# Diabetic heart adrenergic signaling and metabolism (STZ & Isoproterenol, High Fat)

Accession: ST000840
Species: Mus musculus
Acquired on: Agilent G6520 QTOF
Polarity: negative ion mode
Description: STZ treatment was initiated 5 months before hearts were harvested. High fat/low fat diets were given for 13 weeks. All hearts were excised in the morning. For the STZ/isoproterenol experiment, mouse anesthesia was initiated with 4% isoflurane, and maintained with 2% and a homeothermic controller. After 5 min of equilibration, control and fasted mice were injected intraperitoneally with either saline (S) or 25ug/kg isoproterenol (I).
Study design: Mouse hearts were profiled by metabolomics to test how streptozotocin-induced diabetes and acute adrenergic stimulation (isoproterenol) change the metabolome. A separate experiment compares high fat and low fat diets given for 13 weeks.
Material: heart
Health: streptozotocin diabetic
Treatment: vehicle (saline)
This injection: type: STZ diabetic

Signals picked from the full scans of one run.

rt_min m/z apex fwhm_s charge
21.77 135.886 1.7e3 10 -
21.77 346.038 1.1e3 8 -
21.77 428.955 1.1e3 6 -
21.79 270.876 1.7e3 12 -
21.82 357.065 2.0e3 6 -
21.82 229.000 1.9e3 25 -
21.86 637.089 1.6e3 8 -
21.86 388.974 9.5e2 10 -
21.87 288.901 1.4e3 12 -
21.87 404.111 1.0e3 5 -
21.87 325.093 9.3e2 10 -
21.89 96.002 2.1e3 7 -
21.91 132.021 4.5e3 8 -
21.91 168.020 2.6e3 10 -
21.91 303.069 2.5e3 8 -
21.91 173.047 1.4e3 8 -
21.91 202.023 1.2e3 11 -
21.91 114.996 1.2e3 8 -
21.91 279.997 1.2e3 8 -
21.91 123.999 1.1e3 20 -
21.92 227.055 1.6e3 9 -
21.92 246.050 9.5e2 6 -
21.94 320.036 3.8e3 8 -
21.94 311.033 1.6e3 9 -
21.94 588.121 1.6e3 6 1
21.96 684.111 1.7e3 9 1
21.96 513.968 1.0e3 5 -
21.97 435.995 2.6e3 8 -
21.97 686.097 1.6e3 10 -
21.97 422.069 1.1e3 9 -
21.97 331.556 8.5e2 9 -
22.01 210.918 1.8e3 22 -
22.01 312.893 1.2e3 10 -
22.01 603.936 1.1e3 54 -
22.02 208.922 3.6e3 21 -
22.02 192.897 8.3e2 9 -
22.04 233.912 3.1e3 20 -
22.04 275.004 2.2e3 8 -
22.04 214.903 1.6e3 27 -
22.04 451.119 1.3e3 8 -
22.04 259.907 1.0e3 35 -
22.04 287.897 9.3e2 20 -
22.04 189.030 8.7e2 7 -
22.04 293.876 8.2e2 17 -
22.06 234.909 2.8e3 18 1
22.06 310.887 1.7e3 19 -
22.06 337.882 8.1e2 15 -
22.07 292.877 3.2e3 19 -
22.07 288.895 2.9e3 18 -
22.07 312.889 1.5e3 12 -
22.07 364.874 1.2e3 20 -
22.07 335.886 9.4e2 18 -
22.07 366.873 8.1e2 14 -
22.09 687.022 1.6e3 10 1
22.09 187.015 8.1e2 8 -
22.11 332.014 1.8e3 8 2
22.12 308.995 4.1e3 7 -
22.12 125.016 3.3e3 7 -
22.12 385.975 9.6e2 8 -
22.12 495.084 8.6e2 6 -
22.14 157.004 1.8e3 7 -
22.17 116.951 1.3e3 38 -
22.21 580.022 1.6e3 55 -
22.22 579.003 2.5e3 10 -
22.22 346.038 1.0e3 16 -
22.22 456.947 8.3e2 19 -
22.24 147.020 3.4e3 20 -
22.24 112.005 2.7e3 19 -
22.24 300.999 2.3e3 23 -
22.24 425.073 1.9e3 22 -
22.24 300.002 9.4e2 19 -
22.26 410.064 1.3e3 21 -
22.27 116.018 3.2e3 20 -
22.27 377.978 8.2e2 24 -
22.29 212.988 2.5e3 14 -
22.30 85.024 2.9e3 19 -
22.30 378.973 2.9e3 26 -
22.30 449.932 2.2e3 20 -
22.30 67.014 1.6e3 18 -
22.30 661.047 1.2e3 11 -
22.32 405.008 1.2e3 10 -
22.32 138.932 1.1e3 53 -
22.34 154.986 2.1e3 9 -
22.34 292.880 1.0e3 5 -
22.34 412.061 9.4e2 13 -
22.34 286.905 9.0e2 6 -
22.35 87.003 2.7e3 20 -
22.37 248.964 1.0e3 24 -
22.39 411.059 4.4e3 23 -
22.39 452.927 1.3e3 26 -
22.40 296.980 2.5e3 21 -
22.40 764.021 2.2e3 9 1
22.42 528.904 1.2e3 29 -
22.49 938.965 8.9e2 57 -
22.50 228.998 1.3e3 16 -
22.52 184.975 3.5e3 7 -
22.54 206.957 9.9e2 11 -
22.57 260.903 9.3e2 25 -
22.64 314.888 9.1e2 14 -
22.69 196.965 9.2e2 9 -
22.70 274.867 1.3e3 15 -
22.70 350.844 1.0e3 39 -
22.72 194.900 3.2e3 31 -
22.72 229.001 1.4e3 8 -
22.74 168.981 1.5e3 8 -
22.79 259.009 1.1e3 35 -
22.80 116.952 1.3e3 7 -
22.82 259.909 1.2e3 47 -
22.84 559.045 1.4e3 66 1
22.84 176.036 8.5e2 28 -
22.85 310.887 2.0e3 29 -
22.87 174.944 1.9e3 70 -
22.89 314.891 9.0e2 13 -
22.90 364.873 2.0e3 78 1
22.90 229.000 1.2e3 55 -
22.95 352.843 8.6e2 43 -
23.00 138.933 9.5e2 10 -
23.00 314.888 8.4e2 10 -
23.00 397.848 8.1e2 42 -
23.03 262.993 1.6e3 39 -
23.03 983.964 1.1e3 28 -
23.08 156.936 1.7e3 12 -
23.08 371.961 8.2e2 18 -
23.10 402.975 1.2e3 12 -
23.10 322.916 8.6e2 11 -
23.12 168.972 2.3e3 10 -
23.13 168.974 2.6e3 12 -
23.13 166.965 1.4e3 9 -
23.13 246.947 1.1e3 6 -
23.15 324.921 2.6e3 9 -
23.15 78.953 1.8e3 9 -
23.15 402.895 1.5e3 9 -
23.15 150.961 1.2e3 11 -
23.15 233.034 8.5e2 7 -
23.17 312.892 2.0e3 64 1
23.17 156.935 1.9e3 20 -
23.18 116.954 1.4e3 6 -
23.18 338.881 1.0e3 62 -
23.23 337.883 1.4e3 43 -
23.25 194.902 2.4e3 7 -
23.27 257.914 1.4e3 16 -
23.27 395.850 9.3e2 33 -
23.33 214.903 2.3e3 87 -
23.33 138.931 1.2e3 148 -
23.37 294.875 8.8e2 60 -
23.40 366.873 1.0e3 66 -
23.42 418.093 1.5e3 12 -
23.42 535.062 1.2e3 32 -
23.42 357.075 1.1e3 7 -
23.45 289.896 8.5e2 47 -
23.47 370.852 9.0e2 99 -
23.47 314.889 8.8e2 27 -
23.48 260.907 1.3e3 64 -
23.48 352.843 9.1e2 23 -
23.50 330.902 9.6e2 17 -
23.52 311.893 8.7e2 23 -
23.52 256.224 8.2e2 18 -
23.53 196.894 1.8e3 129 -
23.58 259.006 9.1e2 13 -
23.61 283.247 1.1e3 8 -
23.63 287.898 1.4e3 76 -
23.63 366.869 1.0e3 22 -
23.63 338.881 9.3e2 16 -
23.66 603.939 8.2e2 12 -
23.70 116.952 1.6e3 30 -
23.70 318.869 9.1e2 16 -
23.73 210.919 2.2e3 92 -
23.78 274.868 1.4e3 97 -
23.83 330.902 8.7e2 12 -
23.88 272.869 2.6e3 248 -
23.88 229.001 1.2e3 11 -
23.90 347.028 1.6e3 33 -
23.91 259.005 1.1e3 11 -
23.95 306.062 3.9e3 80 1
23.95 158.915 1.0e3 18 -
23.95 294.873 9.9e2 20 -
23.96 503.978 3.8e3 12 1
23.96 396.847 3.1e3 227 -
23.96 346.039 2.2e3 15 -
23.96 581.949 1.7e3 10 -
23.96 228.999 1.3e3 19 -
23.96 357.074 1.2e3 19 -
23.96 529.970 1.0e3 10 -
23.96 398.846 9.5e2 41 -
23.96 395.850 9.1e2 114 -
23.98 368.983 1.3e3 11 -
23.98 469.962 1.3e3 16 -
23.98 853.019 1.1e3 9 -
23.98 158.918 1.1e3 9 -
23.98 959.944 9.3e2 17 -
24.00 262.992 3.8e3 25 1
24.00 463.956 3.2e3 14 -
24.00 194.901 2.7e3 32 -
24.00 474.823 2.1e3 23 1
24.00 559.044 1.4e3 37 1
24.00 407.991 1.3e3 9 -
24.00 485.955 1.3e3 12 -
24.00 534.786 1.3e3 18 1
24.00 483.958 1.1e3 13 -
24.00 505.947 9.8e2 13 -
24.00 525.955 8.1e2 16 -
24.01 456.811 1.2e3 31 -
24.06 288.898 2.1e3 6 -
24.06 283.249 1.4e3 141 -
24.06 338.880 1.0e3 19 -
24.08 116.950 1.5e3 36 -
24.08 259.008 1.1e3 37 -
24.13 398.936 1.2e3 8 -
24.15 360.954 4.0e3 13 -
24.15 344.992 1.7e3 12 -
24.15 376.926 1.1e3 7 -
24.16 294.876 8.7e2 20 -
24.31 214.902 2.1e3 124 -
24.31 330.899 1.1e3 30 -
24.31 366.872 9.1e2 36 -
24.31 332.843 8.1e2 41 -
24.33 314.894 9.8e2 9 -
24.36 709.919 1.4e3 16 -
24.36 338.880 1.1e3 46 -
24.39 314.890 1.0e3 61 -
24.51 194.924 1.6e3 17 -
24.51 138.928 8.7e2 8 -
24.53 194.895 2.4e3 20 -
24.54 938.963 9.7e2 72 -
24.54 229.000 8.6e2 44 -
24.56 311.891 1.1e3 48 -
24.59 294.874 1.4e3 23 -
24.59 347.031 1.2e3 19 -
24.61 308.994 4.4e3 16 -
24.61 370.851 1.3e3 29 -
24.61 176.035 1.0e3 27 -
24.63 382.083 2.7e3 15 1
24.63 338.475 2.7e3 18 -
24.63 310.887 2.3e3 257 -
24.63 231.518 1.4e3 9 -
24.63 114.996 1.2e3 8 -
24.64 250.045 1.0e3 14 -
24.64 925.107 8.9e2 10 -
24.64 312.978 8.7e2 15 -
24.64 566.014 8.4e2 10 -
24.66 172.514 3.2e3 13 -
24.66 299.487 2.7e3 14 2
24.66 506.009 1.6e3 14 -
24.66 290.984 1.3e3 13 2
24.66 78.954 1.2e3 15 -
24.66 561.999 1.2e3 14 1
24.68 269.505 2.9e3 14 -
24.68 206.057 2.9e3 15 -
24.68 266.075 2.5e3 13 -
24.68 581.976 2.4e3 12 1
24.68 599.985 2.1e3 12 -
24.68 257.911 1.8e3 175 -
24.68 312.487 1.8e3 12 -
24.68 677.960 1.3e3 13 1
24.68 162.068 1.2e3 14 -
24.68 625.983 1.0e3 11 -
24.68 418.058 9.4e2 14 -
24.68 541.986 8.1e2 16 -
24.69 500.001 3.8e3 14 -
24.69 312.484 1.8e3 15 -
24.69 293.876 1.6e3 27 -
24.69 116.950 1.5e3 16 -
24.69 251.495 1.3e3 13 -
24.71 290.482 3.9e3 16 -
24.71 346.040 3.6e3 16 -
24.71 274.867 1.8e3 133 -
24.71 230.653 9.4e2 16 -
24.71 377.463 9.3e2 18 2
24.71 210.985 8.7e2 10 -
24.73 352.841 1.5e3 34 -
24.74 329.469 1.0e3 19 -
24.76 116.954 1.4e3 10 -
24.76 347.027 1.0e3 8 -
24.81 983.966 1.1e3 112 -
24.92 116.950 1.4e3 16 -
24.92 372.956 9.4e2 30 -
24.94 366.869 9.0e2 9 -
24.96 155.937 1.5e3 156 -
25.01 372.951 9.0e2 15 -
25.01 230.903 8.9e2 113 -
25.02 156.936 1.5e3 187 -
25.06 287.900 1.1e3 11 -
25.09 330.900 9.7e2 39 -
25.11 335.886 1.7e3 206 -
25.11 398.848 8.6e2 7 -
25.14 196.894 1.4e3 30 -
25.14 314.889 1.0e3 39 -
25.16 294.875 9.3e2 22 -
25.17 338.879 1.2e3 31 -
25.21 136.928 3.8e3 287 -
25.27 337.880 1.3e3 14 -
25.34 959.937 8.4e2 26 -
25.37 808.081 1.3e3 15 1
25.37 311.889 9.5e2 12 -
25.41 116.950 1.6e3 30 -
25.46 366.872 9.7e2 29 -
25.47 314.892 1.0e3 9 -
25.47 380.884 8.4e2 20 -
25.47 332.841 8.1e2 14 -
25.51 257.911 1.9e3 105 -
25.54 294.873 1.1e3 15 -
25.54 311.893 8.9e2 18 -
25.54 1121.981 8.5e2 117 -
25.59 372.951 1.0e3 34 -
25.60 174.945 2.1e3 245 -
25.60 318.872 9.8e2 44 -
25.62 338.880 1.4e3 78 -
25.65 314.888 9.9e2 14 -
25.67 330.898 1.0e3 23 1
25.67 462.047 8.3e2 37 -
25.70 347.024 9.0e2 70 -
25.72 311.892 9.6e2 41 -
25.74 312.892 2.4e3 216 -
25.75 370.851 1.0e3 73 -
25.77 366.871 1.0e3 26 -
25.80 505.968 2.4e3 29 1
25.84 233.030 1.0e3 15 -
25.89 330.902 1.0e3 20 -
25.92 194.908 1.9e3 9 -
25.92 116.952 1.5e3 48 -
25.95 395.849 9.1e2 35 -
25.97 173.947 2.0e3 265 -
25.97 314.893 1.2e3 10 -
26.05 534.786 8.7e2 79 -
26.07 337.882 1.7e3 143 -
26.07 259.908 1.6e3 212 -
26.07 382.533 1.4e3 24 -
26.12 371.522 2.5e3 11 2
26.12 440.854 1.3e3 229 -
26.12 366.874 9.6e2 10 -
26.14 766.066 2.0e3 16 -
26.14 294.875 9.0e2 47 -
26.15 313.892 9.5e2 28 -
26.17 198.943 2.3e3 319 -
26.18 330.898 9.9e2 18 -
26.20 397.847 1.1e3 106 -
26.20 395.851 1.0e3 18 -
26.22 447.986 2.5e3 12 -
26.22 372.955 1.1e3 58 -
26.22 350.843 9.2e2 21 -
26.23 259.010 8.6e2 5 -
26.27 314.889 1.1e3 16 -
26.28 337.886 1.4e3 9 -
26.33 318.871 9.6e2 21 -
26.35 275.092 8.5e2 22 -
26.35 433.270 8.2e2 16 -
26.37 155.937 1.4e3 85 -
26.40 332.846 8.5e2 11 -
26.40 311.893 8.1e2 34 -
26.43 983.970 9.0e2 8 -
26.45 364.872 1.7e3 133 -
26.45 366.872 9.6e2 33 -
26.48 196.894 1.6e3 77 -
26.48 287.898 1.5e3 138 -
26.48 473.260 8.4e2 6 -
26.50 262.992 1.8e3 77 -
26.50 330.890 1.0e3 10 -
26.52 194.899 2.5e3 7 -
26.52 258.980 2.3e3 6 -
26.53 472.231 9.2e2 15 -
26.55 474.244 8.4e2 8 -
26.55 486.238 8.3e2 11 -
26.57 214.902 2.0e3 41 -
26.57 489.263 1.4e3 24 -
26.57 476.281 8.3e2 6 -
26.57 682.314 8.1e2 8 -
26.58 432.246 1.3e3 27 -
26.58 661.344 1.1e3 17 -
26.58 488.255 8.4e2 10 -
26.60 233.912 4.3e3 142 -
26.60 234.910 3.8e3 276 -
26.60 196.893 2.0e3 26 -
26.60 637.325 9.3e2 16 -
26.60 675.331 9.1e2 14 -
26.60 290.892 8.7e2 13 -
26.62 475.273 9.1e2 12 -
26.62 665.310 8.3e2 14 -
26.63 288.895 4.2e3 138 -
26.63 663.328 1.0e3 16 -
26.63 619.316 9.4e2 24 -
26.63 515.264 9.3e2 23 -
26.63 671.324 9.3e2 15 1
26.63 459.289 8.9e2 4 -
26.63 655.329 8.4e2 22 -
26.65 390.236 1.1e3 15 -
26.65 767.351 8.4e2 7 -
26.65 657.325 8.1e2 9 -
26.67 194.900 2.3e3 31 -
26.67 473.265 1.3e3 18 -
26.67 601.300 8.8e2 10 -
26.67 609.320 8.6e2 8 -
26.67 755.374 8.4e2 21 -
26.67 233.032 8.1e2 9 -
26.68 643.331 1.5e3 13 -
26.68 581.343 1.2e3 33 -
26.68 727.337 1.2e3 24 1
26.68 753.351 1.0e3 22 -
26.70 699.352 1.7e3 21 1
26.70 449.272 1.6e3 19 -
26.70 503.257 1.1e3 48 -
